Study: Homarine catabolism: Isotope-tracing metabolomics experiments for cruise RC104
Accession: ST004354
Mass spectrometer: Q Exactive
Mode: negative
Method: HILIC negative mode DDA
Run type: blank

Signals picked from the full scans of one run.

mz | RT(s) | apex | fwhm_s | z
140.9181 | 535 | 2.4e6 | 55 | 1
298.6838 | 536 | 1.1e5 | 46 | -
305.6790 | 537 | 1.9e5 | 50 | -
214.0803 | 537 | 1.6e5 | 35 | -
182.8241 | 538 | 4.8e5 | 66 | -
296.6858 | 538 | 2.8e5 | 49 | -
61.9870 | 539 | 1.8e6 | 12 | -
224.7623 | 539 | 2.6e5 | 57 | -
61.0166 | 539 | 1.2e5 | 8 | -
205.1592 | 544 | 1.0e5 | 72 | -
61.0008 | 547 | 1.5e5 | 11 | -
304.6801 | 547 | 1.3e5 | 55 | -
214.0808 | 548 | 1.3e5 | 34 | -
61.0168 | 551 | 1.0e5 | 9 | -
61.9870 | 552 | 1.7e6 | 6 | -
302.6825 | 553 | 9.3e4 | 55 | -
107.0350 | 560 | 4.8e5 | 14 | 1
120.0555 | 560 | 1.3e5 | 15 | -
123.0552 | 560 | 1.1e5 | 27 | -
121.0507 | 560 | 9.8e4 | 33 | -
107.0431 | 560 | 8.5e4 | 14 | -
75.9933 | 561 | 1.5e5 | 90 | -
220.7661 | 561 | 1.4e5 | 58 | -
61.1150 | 561 | 1.4e5 | 8 | -
132.9832 | 564 | 2.4e5 | 46 | -
61.0168 | 565 | 8.6e4 | 13 | -
109.0395 | 567 | 4.7e5 | 33 | -
65.0132 | 567 | 1.2e5 | 44 | -
76.9900 | 570 | 1.6e5 | 102 | -
74.9925 | 572 | 1.1e6 | 121 | -
61.1149 | 572 | 1.0e5 | 5 | -
106.0398 | 573 | 2.3e6 | 17 | -
83.0238 | 573 | 5.8e5 | 13 | -
132.0555 | 573 | 3.3e5 | 15 | 1
91.0288 | 573 | 3.1e5 | 34 | -
145.0509 | 573 | 2.4e5 | 6 | 1
92.0241 | 573 | 1.7e5 | 17 | -
163.0615 | 573 | 1.4e5 | 5 | -
136.0505 | 573 | 1.3e5 | 6 | -
148.0506 | 573 | 1.3e5 | 17 | 1
130.0399 | 573 | 1.3e5 | 6 | -
105.0445 | 573 | 1.2e5 | 10 | -
68.0129 | 573 | 1.2e5 | 21 | -
131.0352 | 573 | 1.2e5 | 6 | -
124.0504 | 573 | 1.0e5 | 11 | -
118.0398 | 573 | 1.0e5 | 7 | -
122.0348 | 573 | 9.6e4 | 6 | -
150.0662 | 573 | 9.4e4 | 13 | -
134.0348 | 573 | 9.1e4 | 32 | -
95.0238 | 573 | 8.9e4 | 5 | -
61.9870 | 574 | 2.6e6 | 11 | -
214.0810 | 574 | 1.4e5 | 26 | -
197.8072 | 576 | 7.6e5 | 18 | -
195.8101 | 576 | 5.5e5 | 17 | -
250.7386 | 576 | 5.2e5 | 5 | -
90.9700 | 576 | 4.3e5 | 135 | -
206.7886 | 576 | 4.3e5 | 5 | -
199.8043 | 576 | 3.7e5 | 17 | -
204.7909 | 576 | 3.4e5 | 5 | -
252.7362 | 576 | 2.9e5 | 5 | -
241.7575 | 576 | 2.4e5 | 5 | -
248.7406 | 576 | 2.2e5 | 5 | -
208.7858 | 576 | 2.1e5 | 5 | -
243.7549 | 576 | 1.8e5 | 5 | -
239.7598 | 576 | 1.7e5 | 5 | -
178.8146 | 576 | 1.4e5 | 21 | -
106.9424 | 576 | 1.0e5 | 7 | -
176.8164 | 577 | 9.4e4 | 23 | -
209.9484 | 581 | 3.4e5 | 15 | 1
61.1151 | 581 | 9.9e4 | 9 | -
61.0167 | 581 | 8.8e4 | 12 | -
134.8935 | 583 | 9.6e4 | 102 | -
182.9292 | 588 | 7.5e5 | 28 | 1
61.0009 | 591 | 1.2e5 | 9 | -
61.1150 | 592 | 1.1e5 | 6 | -
61.0164 | 593 | 9.5e4 | 7 | -
136.8620 | 593 | 8.6e4 | 34 | -
92.9267 | 594 | 3.1e5 | 14 | -
167.8358 | 594 | 1.6e5 | 42 | -
174.8385 | 595 | 3.6e5 | 22 | 1
132.8667 | 595 | 3.5e5 | 101 | -
172.8407 | 595 | 3.0e5 | 23 | 1
169.8326 | 595 | 9.9e4 | 48 | -
134.8637 | 597 | 1.9e5 | 38 | -
61.0006 | 598 | 1.4e5 | 14 | -
61.0167 | 599 | 9.5e4 | 7 | -
131.8888 | 605 | 5.2e5 | 11 | -
134.8824 | 605 | 2.5e5 | 11 | -
61.0005 | 605 | 1.3e5 | 18 | -
94.9238 | 608 | 3.4e5 | 19 | -
61.0007 | 614 | 1.3e5 | 41 | -
92.0241 | 621 | 1.2e5 | 9 | -
145.0509 | 621 | 1.1e5 | 8 | -
65.0132 | 621 | 9.8e4 | 8 | -
94.9238 | 623 | 4.3e5 | 59 | -
87.9713 | 624 | 1.0e5 | 27 | -
61.0168 | 625 | 1.1e5 | 10 | -
61.0004 | 627 | 1.1e5 | 7 | -
248.0513 | 628 | 1.3e5 | 53 | -
70.9448 | 631 | 6.1e5 | 43 | -
72.9418 | 631 | 5.1e5 | 45 | -
74.9389 | 631 | 1.1e5 | 45 | -
148.8628 | 631 | 9.3e4 | 55 | -
92.9267 | 633 | 6.6e5 | 55 | -
61.9870 | 636 | 5.2e6 | 65 | -
145.0509 | 641 | 1.3e5 | 6 | -
131.0352 | 641 | 1.1e5 | 6 | -
148.0506 | 641 | 1.0e5 | 11 | -
134.8824 | 643 | 4.2e5 | 63 | 1
168.9156 | 643 | 1.1e5 | 80 | -
61.0168 | 643 | 8.8e4 | 22 | -
130.8881 | 645 | 7.5e6 | 70 | 1
128.8910 | 645 | 6.6e6 | 70 | -
157.9072 | 645 | 1.5e6 | 86 | -
146.8657 | 645 | 3.0e5 | 56 | -
156.9109 | 645 | 2.3e5 | 86 | -
144.8686 | 646 | 2.9e5 | 58 | -
159.9044 | 647 | 3.2e5 | 86 | -
133.8859 | 649 | 2.7e5 | 69 | -
128.8994 | 649 | 1.6e5 | 65 | -
158.9080 | 649 | 1.5e5 | 87 | -
96.9685 | 650 | 1.2e7 | 73 | -
98.9655 | 650 | 4.6e6 | 75 | -
106.0398 | 651 | 2.0e6 | 15 | 1
110.9248 | 651 | 1.3e6 | 72 | 1
107.0350 | 651 | 3.3e5 | 6 | -
109.0395 | 651 | 2.0e5 | 14 | -
132.0555 | 651 | 2.0e5 | 6 | -
145.0509 | 651 | 1.8e5 | 6 | -
92.0241 | 651 | 1.4e5 | 6 | -
61.0007 | 651 | 1.4e5 | 40 | -
130.0399 | 651 | 1.0e5 | 6 | -
88.0027 | 651 | 1.0e5 | 60 | -
122.0348 | 651 | 9.7e4 | 5 | -
134.0348 | 651 | 9.4e4 | 10 | -
120.0555 | 651 | 9.3e4 | 8 | -
133.0508 | 651 | 9.2e4 | 11 | -
118.0398 | 651 | 8.6e4 | 6 | -
126.9024 | 652 | 2.5e5 | 62 | -
132.8852 | 653 | 3.1e6 | 69 | -
129.8918 | 653 | 8.4e5 | 69 | -
97.9718 | 653 | 1.3e5 | 69 | -
131.8888 | 654 | 8.2e5 | 17 | -
92.9267 | 654 | 5.0e5 | 8 | -
61.1150 | 654 | 9.8e4 | 11 | -
155.9101 | 660 | 2.0e6 | 86 | -
226.8086 | 660 | 1.5e5 | 27 | -
214.8585 | 660 | 8.9e4 | 35 | -
114.9191 | 661 | 1.5e5 | 65 | -
92.0241 | 661 | 1.3e5 | 6 | -
131.0352 | 661 | 1.0e5 | 6 | -
222.8144 | 662 | 1.1e5 | 29 | 1
94.9556 | 663 | 2.1e5 | 54 | 1
224.8115 | 663 | 1.9e5 | 26 | -
186.8819 | 664 | 1.1e5 | 44 | -
188.8791 | 665 | 1.2e5 | 47 | -
206.8453 | 665 | 1.1e5 | 32 | -
98.9727 | 665 | 8.9e4 | 63 | -
92.9586 | 668 | 7.4e5 | 84 | -
164.8385 | 668 | 1.3e5 | 25 | -
61.0004 | 668 | 1.3e5 | 10 | -
108.9362 | 669 | 1.8e5 | 48 | -
162.8412 | 671 | 1.3e5 | 37 | -
93.9594 | 673 | 9.8e4 | 51 | -
134.8649 | 674 | 1.0e5 | 62 | -
160.8411 | 676 | 1.0e6 | 20 | -
162.8382 | 676 | 1.0e6 | 25 | 1
170.8324 | 676 | 1.4e5 | 20 | 1
150.9494 | 676 | 1.1e5 | 19 | -
168.8353 | 676 | 1.1e5 | 13 | -
197.8073 | 677 | 3.7e5 | 15 | -
195.8101 | 677 | 2.9e5 | 15 | -
199.8043 | 677 | 1.7e5 | 13 | -
129.0182 | 682 | 8.9e4 | 25 | -
107.0350 | 684 | 3.4e5 | 10 | -
145.0509 | 684 | 1.3e5 | 8 | -
75.9933 | 685 | 2.9e5 | 17 | -
76.9901 | 686 | 3.6e5 | 194 | -
214.0811 | 688 | 1.1e5 | 36 | -
128.0313 | 689 | 1.7e5 | 16 | -
132.9832 | 695 | 7.4e5 | 187 | -
75.9933 | 695 | 3.0e5 | 20 | -
81.0445 | 695 | 1.7e5 | 111 | -
74.9925 | 697 | 2.2e6 | 200 | -
115.0024 | 697 | 3.0e5 | 43 | -
190.9741 | 697 | 2.0e5 | 186 | -
214.0809 | 699 | 1.3e5 | 12 | -
133.9840 | 700 | 1.7e5 | 188 | -
165.0184 | 702 | 1.2e5 | 39 | -
192.9717 | 702 | 8.6e4 | 186 | -
75.9933 | 711 | 2.9e5 | 20 | -
61.0007 | 711 | 1.3e5 | 7 | -
95.9789 | 711 | 9.2e4 | 152 | -
214.0810 | 714 | 1.6e5 | 18 | -
61.0005 | 718 | 1.3e5 | 14 | -
80.9155 | 735 | 2.3e5 | 5 | -
78.9176 | 735 | 1.8e5 | 5 | -
214.0805 | 739 | 1.2e5 | 9 | -
145.0510 | 742 | 1.3e5 | 6 | -
214.0805 | 745 | 1.4e5 | 20 | -
134.9808 | 757 | 2.0e5 | 188 | -
80.9155 | 759 | 1.3e5 | 5 | -
78.9176 | 759 | 1.1e5 | 5 | -
214.0810 | 762 | 1.3e5 | 15 | -
107.0350 | 765 | 3.8e5 | 23 | 1
145.0509 | 765 | 1.4e5 | 6 | -
105.0445 | 765 | 1.1e5 | 27 | -
145.0508 | 770 | 1.5e5 | 5 | -
117.0181 | 770 | 9.6e4 | 22 | -
92.0241 | 772 | 1.2e5 | 26 | -
136.0505 | 772 | 9.8e4 | 23 | -
122.0348 | 772 | 8.9e4 | 11 | -
134.0348 | 772 | 8.6e4 | 27 | -
214.0806 | 775 | 1.7e5 | 10 | -
61.0008 | 775 | 1.5e5 | 13 | -
62.9960 | 776 | 1.8e6 | 36 | -
75.9933 | 776 | 2.9e5 | 50 | -
141.0003 | 776 | 8.8e4 | 26 | -
61.9870 | 777 | 1.8e6 | 23 | -
213.0742 | 777 | 2.4e5 | 215 | -
61.1150 | 777 | 1.2e5 | 5 | -
214.0809 | 782 | 1.6e5 | 19 | 1
61.0005 | 782 | 1.5e5 | 35 | -
61.0168 | 791 | 9.4e4 | 15 | -
61.1150 | 793 | 9.8e4 | 10 | -
61.9870 | 794 | 1.5e6 | 10 | -
61.0169 | 794 | 9.6e4 | 9 | -
145.0509 | 796 | 1.4e5 | 21 | -
206.9518 | 804 | 1.3e5 | 184 | -
61.1150 | 809 | 9.5e4 | 23 | -
145.0509 | 810 | 1.1e5 | 8 | -
148.9608 | 815 | 3.2e5 | 187 | -
61.0004 | 816 | 1.1e5 | 24 | -
61.0167 | 816 | 1.0e5 | 6 | -
61.9870 | 820 | 1.2e6 | 18 | -
90.9700 | 821 | 1.8e6 | 194 | -
172.9760 | 826 | 8.6e4 | 186 | -
214.0809 | 832 | 1.4e5 | 22 | -
61.9870 | 834 | 1.2e6 | 6 | -
61.9870 | 838 | 1.2e6 | 15 | -
61.0004 | 840 | 1.0e5 | 6 | -
61.0007 | 843 | 1.1e5 | 5 | -
61.0004 | 847 | 1.0e5 | 16 | -
140.9645 | 849 | 1.3e5 | 187 | -
214.0807 | 851 | 1.4e5 | 14 | 1
100.9843 | 851 | 8.9e4 | 196 | -
131.0351 | 854 | 8.6e4 | 19 | -
61.9870 | 864 | 1.6e6 | 5 | -
106.0398 | 864 | 1.6e6 | 17 | 1
109.0395 | 864 | 4.4e5 | 28 | -
163.0616 | 864 | 8.8e4 | 9 | -
134.0348 | 865 | 9.0e4 | 34 | -
98.9654 | 867 | 1.3e5 | 6 | -
61.1149 | 868 | 2.8e5 | 7 | -
61.9871 | 869 | 2.9e6 | 25 | -
96.9754 | 869 | 3.0e5 | 3 | -
226.0539 | 869 | 1.0e5 | 11 | -
195.9260 | 870 | 5.7e5 | 4 | -
83.0238 | 870 | 5.1e5 | 6 | -
96.9407 | 870 | 4.6e5 | 5 | -
92.0240 | 870 | 1.8e5 | 5 | -
120.0555 | 870 | 1.5e5 | 5 | -
122.0348 | 870 | 1.5e5 | 6 | -
82.0285 | 870 | 1.3e5 | 14 | -
152.9166 | 871 | 9.7e5 | 35 | -
61.9980 | 871 | 1.2e5 | 12 | -
141.0003 | 871 | 1.0e5 | 75 | -
118.9408 | 871 | 6.1e5 | 38 | -
234.8699 | 873 | 1.1e5 | 5 | -
81.9519 | 873 | 9.4e4 | 7 | -
136.9389 | 873 | 3.4e6 | 38 | 1
98.9652 | 873 | 2.9e5 | 8 | -
214.0794 | 873 | 2.0e5 | 37 | -
213.0715 | 873 | 1.5e5 | 28 | -
96.7127 | 874 | 1.2e6 | 6 | -
96.9082 | 874 | 1.1e6 | 6 | -
61.0168 | 874 | 8.5e5 | 6 | -
115.0752 | 874 | 1.2e5 | 34 | -
434.8131 | 874 | 9.5e4 | 9 | -
61.9952 | 875 | 7.0e6 | 34 | -
97.2059 | 875 | 1.2e6 | 5 | -
97.0089 | 875 | 1.1e6 | 8 | -
96.9406 | 875 | 8.1e5 | 5 | -
61.1151 | 875 | 7.0e5 | 5 | -
315.8647 | 875 | 5.3e5 | 18 | -
62.9961 | 876 | 5.4e6 | 36 | -
96.8696 | 876 | 3.1e5 | 10 | -
435.9197 | 876 | 2.9e5 | 14 | -
96.9732 | 876 | 2.7e5 | 17 | -
96.9091 | 876 | 2.7e5 | 6 | -
61.0362 | 876 | 2.5e5 | 14 | -
100.9538 | 876 | 1.9e5 | 12 | -
211.2790 | 876 | 8.7e4 | 16 | -
96.9763 | 877 | 9.5e5 | 8 | -
61.0006 | 877 | 6.6e5 | 28 | -
138.9365 | 877 | 4.3e5 | 36 | -
97.0474 | 877 | 3.3e5 | 7 | -
96.9710 | 877 | 3.0e5 | 12 | -
96.8705 | 877 | 1.8e5 | 12 | -
414.8280 | 877 | 1.7e5 | 16 | -
93.0332 | 877 | 1.1e5 | 13 | -
107.0350 | 878 | 7.0e5 | 16 | -
61.9960 | 878 | 6.8e5 | 32 | -
91.0288 | 878 | 3.9e5 | 15 | -
215.0736 | 878 | 2.3e5 | 54 | -
95.9509 | 878 | 1.7e5 | 11 | -
97.9650 | 878 | 1.2e5 | 15 | -
96.9410 | 879 | 1.2e6 | 12 | -
316.8607 | 879 | 7.7e5 | 18 | -
217.8972 | 879 | 3.5e5 | 23 | -
96.9463 | 879 | 2.9e5 | 14 | -
314.8767 | 879 | 2.5e5 | 18 | -
214.0813 | 879 | 2.2e5 | 45 | -
215.0093 | 879 | 1.2e5 | 8 | -
97.9581 | 880 | 5.1e6 | 20 | -
195.9262 | 880 | 1.2e6 | 18 | -
61.0009 | 880 | 5.2e5 | 8 | -
218.8936 | 880 | 2.8e5 | 16 | -
84.0078 | 880 | 2.8e5 | 12 | -
198.9184 | 880 | 2.3e5 | 17 | -
138.9695 | 880 | 1.5e5 | 14 | -
80.9639 | 880 | 1.3e5 | 24 | -
96.9587 | 881 | 6.3e8 | 20 | 1
194.9268 | 881 | 9.3e7 | 19 | 1
314.8642 | 881 | 4.3e6 | 17 | -
330.8417 | 881 | 1.3e6 | 18 | -
216.9089 | 881 | 1.1e6 | 22 | -
176.9161 | 881 | 9.3e5 | 20 | -
412.8315 | 881 | 6.1e5 | 15 | -
213.0743 | 881 | 2.6e5 | 418 | -
428.8088 | 881 | 1.9e5 | 15 | -
81.9519 | 881 | 1.6e5 | 11 | -
218.9047 | 881 | 1.4e5 | 15 | -
216.8963 | 882 | 2.2e6 | 27 | -
79.9561 | 882 | 1.3e6 | 19 | -
100.9588 | 882 | 2.3e5 | 20 | -
138.9348 | 882 | 1.8e5 | 31 | -
61.0149 | 882 | 1.4e5 | 21 | -
123.7023 | 882 | 1.3e5 | 15 | -
96.7124 | 883 | 1.3e6 | 12 | -
96.9764 | 883 | 1.0e6 | 6 | -
292.8949 | 883 | 7.7e5 | 16 | -
232.8740 | 883 | 6.5e5 | 24 | -
96.9476 | 883 | 3.4e5 | 3 | -
97.0478 | 883 | 3.0e5 | 19 | -
174.9366 | 883 | 2.6e5 | 11 | -
332.8376 | 883 | 2.0e5 | 18 | -
198.9268 | 883 | 1.9e5 | 15 | -
194.2257 | 883 | 1.5e5 | 20 | -
316.8676 | 883 | 1.4e5 | 14 | -
123.7248 | 883 | 1.1e5 | 22 | -
123.6799 | 883 | 1.0e5 | 17 | -
96.9085 | 884 | 1.4e6 | 3 | -
96.9688 | 884 | 8.4e5 | 2 | -
97.0096 | 884 | 5.2e5 | 4 | -
218.8941 | 884 | 3.1e5 | 10 | -
96.9718 | 884 | 2.8e5 | 13 | -
96.9444 | 884 | 2.5e5 | 27 | -
96.9767 | 885 | 8.6e5 | 3 | -
98.9654 | 885 | 4.1e5 | 16 | -
194.8764 | 885 | 1.1e5 | 14 | -
195.6317 | 886 | 1.5e5 | 23 | -
205.1593 | 886 | 9.6e4 | 406 | -
96.9670 | 889 | 1.1e6 | 18 | -
96.9421 | 889 | 6.0e5 | 8 | -
61.0362 | 889 | 2.1e5 | 4 | -
255.2327 | 889 | 1.6e5 | 42 | -
68.0129 | 892 | 1.5e5 | 9 | -
92.0241 | 892 | 1.5e5 | 7 | -
82.0285 | 892 | 1.5e5 | 3 | -
61.9871 | 893 | 2.6e6 | 7 | -
61.0169 | 893 | 6.2e5 | 5 | -
97.0088 | 893 | 5.4e5 | 5 | -
75.0075 | 893 | 1.6e5 | 34 | -
106.0398 | 893 | 1.7e6 | 8 | -
96.9681 | 893 | 6.2e5 | 17 | -
61.1151 | 893 | 4.2e5 | 5 | -
145.0510 | 893 | 1.8e5 | 5 | -
148.0506 | 893 | 1.5e5 | 5 | -
218.8941 | 893 | 1.3e5 | 7 | -
163.0616 | 893 | 8.8e4 | 13 | -
96.9766 | 894 | 3.8e5 | 7 | -
283.2642 | 894 | 8.8e4 | 13 | -
76.9901 | 897 | 2.1e5 | 14 | -
103.9976 | 898 | 5.2e5 | 32 | -
61.0168 | 898 | 4.2e5 | 5 | -
61.0009 | 899 | 2.6e5 | 8 | -
61.9871 | 900 | 2.1e6 | 8 | -
96.7128 | 900 | 1.3e5 | 9 | -
145.0509 | 901 | 1.5e5 | 9 | -
131.0352 | 901 | 1.0e5 | 9 | -
154.9646 | 901 | 9.1e4 | 12 | -
194.9299 | 909 | 1.0e5 | 30 | -
75.9933 | 910 | 1.9e5 | 21 | -
194.9269 | 920 | 1.7e5 | 6 | -
98.9655 | 923 | 1.3e5 | 44 | -
96.9685 | 934 | 4.1e5 | 93 | -
214.0809 | 936 | 1.3e5 | 7 | 1
61.0005 | 936 | 1.1e5 | 14 | -
61.9870 | 937 | 1.0e6 | 23 | -
